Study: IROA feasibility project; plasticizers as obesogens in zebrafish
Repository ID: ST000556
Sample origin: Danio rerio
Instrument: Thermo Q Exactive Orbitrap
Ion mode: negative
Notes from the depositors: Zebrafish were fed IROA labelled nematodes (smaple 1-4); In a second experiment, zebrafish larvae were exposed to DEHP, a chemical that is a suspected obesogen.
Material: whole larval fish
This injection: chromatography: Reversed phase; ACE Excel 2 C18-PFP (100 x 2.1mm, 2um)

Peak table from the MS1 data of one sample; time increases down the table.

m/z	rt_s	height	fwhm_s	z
92.025	873	4.5e4	2	-
249.186	873	3.8e4	3	1
367.247	875	3.5e4	2	1
92.025	876	4.9e4	1	1
295.228	876	3.9e4	3	1
92.928	876	2.6e4	135	-
146.924	876	2.3e4	120	-
277.145	877	6.8e4	3	1
93.008	878	2.8e4	8	-
459.162	878	2.4e4	4	-
92.025	879	5.1e4	4	-
90.999	880	2.1e4	12	-
297.244	881	3.8e4	8	1
92.007	882	6.4e4	2	-
92.025	883	5.0e4	1	-
299.260	883	7.7e4	3	1
92.025	885	5.3e4	3	1
92.007	885	6.5e4	15	-
91.030	886	3.0e4	24	-
297.186	886	2.9e4	2	1
112.989	889	5.0e4	2	-
269.213	889	3.4e4	3	1
497.092	889	5.0e4	3	1
507.122	889	4.2e4	3	1
241.055	889	1.2e5	3	1
224.027	889	2.6e4	3	-
167.038	889	2.4e4	4	-
211.046	889	2.4e4	3	-
166.040	889	2.9e4	3	1
285.065	889	2.6e4	3	1
225.025	889	1.9e4	3	-
345.185	890	6.0e4	2	1
311.201	890	6.6e4	3	1
92.025	891	5.4e4	5	-
297.244	891	2.3e4	3	1
90.998	892	2.0e4	3	-
299.260	893	3.4e4	3	1
92.025	895	5.8e4	4	-
90.998	895	2.0e4	5	-
249.149	897	3.5e4	3	1
92.007	898	6.1e4	45	-
297.244	898	5.9e4	3	1
91.030	898	3.3e4	35	-
741.058	901	2.2e4	3	-
758.049	902	3.3e4	3	1
420.908	903	9.1e4	3	1
92.025	904	7.6e4	3	-
93.007	905	2.7e4	3	-
297.244	905	5.9e4	3	1
299.260	905	2.8e4	3	1
271.228	905	7.6e4	3	1
163.063	907	1.9e4	2	-
737.542	907	3.1e4	57	-
815.555	907	6.4e4	63	1
269.212	908	6.0e4	2	1
749.569	909	7.8e4	57	-
92.025	910	7.5e4	6	-
344.280	911	3.0e4	3	1
804.578	911	2.4e4	163	-
92.025	911	6.5e4	2	-
264.161	911	2.6e4	4	1
92.025	913	7.5e4	2	-
611.160	914	5.8e4	4	1
93.008	914	2.7e4	19	-
687.538	915	2.1e4	30	-
92.025	916	7.6e4	6	-
220.853	917	2.4e4	120	-
163.063	917	2.4e4	2	-
299.260	919	2.2e4	3	-
831.594	919	5.0e4	184	-
738.504	920	3.6e4	10	-
830.594	921	9.2e4	177	-
92.025	923	8.0e4	4	-
83.036	924	1.9e4	28	-
744.563	926	2.1e4	13	1
220.147	926	5.8e4	3	1
92.025	928	7.8e4	3	-
92.025	933	8.1e4	5	-
557.458	934	7.3e4	15	1
856.607	934	6.9e4	159	-
92.025	936	8.0e4	2	-
92.025	939	8.5e4	3	-
297.047	940	3.6e4	4	1
224.027	940	3.5e4	3	-
241.055	940	1.1e5	3	1
581.138	940	7.1e4	3	1
285.065	940	2.1e4	3	1
91.022	940	6.7e4	4	-
571.111	940	4.3e4	3	1
92.025	943	8.2e4	4	-
857.605	943	3.5e4	153	-
327.233	944	8.4e4	2	1
92.025	945	8.8e4	1	-
91.030	945	3.0e4	9	-
92.025	947	7.4e4	2	-
227.202	948	1.0e5	3	1
295.189	948	4.3e4	3	1
92.025	949	8.1e4	2	-
92.025	950	7.4e4	1	-
92.025	952	7.9e4	1	-
91.030	955	3.4e4	19	-
92.007	956	5.7e4	34	-
297.244	958	2.0e4	3	1
773.586	958	8.7e4	59	1
457.184	959	6.4e4	5	1
92.025	959	8.6e4	4	-
163.063	960	2.4e4	6	-
122.036	960	2.1e4	7	-
92.025	962	7.3e4	2	-
375.275	964	2.8e4	4	1
253.217	964	6.7e4	3	1
365.246	964	2.9e4	4	1
92.025	965	9.3e4	4	-
163.063	966	3.6e4	3	-
136.051	966	2.8e4	5	-
124.052	966	2.8e4	5	-
109.041	967	6.9e4	23	1
145.052	967	4.9e4	5	-
131.036	967	3.3e4	5	-
110.036	967	3.2e4	28	-
148.052	967	2.7e4	3	-
132.057	967	2.7e4	5	-
121.052	967	2.6e4	5	-
122.036	967	2.4e4	5	-
134.036	967	2.2e4	11	-
159.067	967	1.9e4	5	-
92.025	970	8.3e4	3	-
386.197	971	5.1e4	3	1
92.025	972	8.7e4	3	-
523.155	973	3.5e4	5	1
91.030	973	3.3e4	7	-
279.233	974	5.2e4	3	1
535.178	974	4.7e4	9	1
92.025	975	7.7e4	2	-
92.007	979	5.7e4	7	-
283.263	980	1.2e5	8	1
92.025	980	8.8e4	5	-
351.252	981	2.1e4	8	-
297.244	982	2.1e4	4	1
107.036	983	6.8e4	27	-
92.007	985	5.4e4	3	-
112.989	985	4.6e4	3	-
92.025	986	9.7e4	5	-
91.030	986	3.2e4	17	-
92.007	987	5.0e4	2	-
92.025	990	8.1e4	2	-
863.569	991	2.5e4	24	-
241.218	991	2.1e4	3	-
445.177	991	2.0e4	84	-
91.030	992	3.0e4	3	-
455.206	992	2.6e4	93	-
499.211	993	5.5e4	159	-
426.922	995	2.3e4	72	-
720.497	996	2.3e4	13	-
92.025	997	1.1e5	7	-
92.025	1000	1.1e5	3	-
91.030	1000	3.8e4	10	-
112.989	1000	5.0e4	2	-
166.040	1001	4.2e4	5	1
211.046	1001	2.1e4	6	-
655.161	1002	1.1e5	3	1
91.022	1002	8.0e4	3	-
645.130	1002	5.6e4	3	1
297.047	1002	4.4e4	3	1
91.030	1004	4.3e4	2	-
416.894	1005	2.3e4	71	-
384.936	1006	1.0e5	102	-
857.681	1006	2.4e4	56	-
429.303	1007	3.5e4	8	1
364.878	1008	2.7e4	25	-
927.376	1008	2.0e4	33	-
141.067	1008	6.8e4	107	-
82.971	1008	1.9e4	50	-
113.016	1008	1.9e4	65	-
306.919	1009	1.1e5	81	-
112.998	1009	6.7e4	3	-
230.899	1009	2.0e4	27	-
228.902	1009	3.0e4	31	-
92.007	1010	5.8e4	14	-
240.928	1010	4.6e4	40	-
137.986	1011	2.1e4	138	-
104.954	1012	1.3e5	98	-
588.895	1012	2.4e4	40	-
178.842	1012	2.0e4	27	-
520.909	1013	4.7e4	72	-
874.564	1013	2.2e4	20	-
298.886	1013	3.0e4	28	-
170.944	1013	5.9e4	36	-
374.906	1014	6.4e4	76	-
144.992	1014	2.5e4	153	-
87.008	1014	2.3e4	30	-
98.949	1014	1.9e4	1	-
197.963	1014	6.6e4	26	-
442.893	1014	5.1e4	44	-
925.383	1014	2.8e4	82	1
208.014	1015	3.1e4	33	-
557.458	1015	3.1e4	12	1
432.864	1015	2.1e4	30	-
172.941	1015	2.1e4	27	-
176.843	1015	1.9e4	24	-
